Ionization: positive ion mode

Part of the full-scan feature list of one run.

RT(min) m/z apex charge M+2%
8.92 409.148 9.1e1 1 -
8.92 281.092 8.2e1 - -
8.92 489.213 5.6e1 - -
8.92 795.294 3.5e1 - -
8.93 466.199 1.1e2 - -
8.93 425.118 9.4e1 - -
8.93 369.155 6.6e1 - -
8.93 106.071 3.9e1 - -
8.93 147.061 3.2e1 - -
8.94 488.238 6.0e1 - -
8.94 826.217 3.5e1 1 -
8.97 487.083 3.7e1 - -
8.99 154.989 3.9e1 - -
9.01 154.984 4.9e1 - -
9.01 130.966 6.7e1 - -
9.03 111.982 4.2e1 - -
9.04 156.968 3.3e1 - -
9.07 466.202 4.7e1 - -
9.08 139.984 3.1e1 - -
9.09 182.974 3.4e1 - -
9.11 409.142 4.9e1 - -
9.12 102.011 4.0e1 - -
9.13 404.188 9.3e1 - -
9.14 433.226 3.3e1 - -
9.15 169.976 3.5e1 - -
9.16 182.972 4.2e1 - -
9.21 154.986 5.9e1 - -
9.22 432.219 9.3e1 - -
9.23 288.279 8.7e1 - -
9.23 171.989 3.1e1 - -
9.25 389.174 4.4e1 - -
9.29 242.277 8.9e1 - -
9.29 101.066 3.2e1 - -
9.34 419.211 5.4e1 - -
9.34 154.984 5.3e1 - -
9.40 425.115 3.5e1 - -
9.40 281.096 3.1e1 - -
9.40 432.214 7.8e1 - -
9.42 432.221 7.1e1 1 -
9.42 404.186 7.0e1 - -
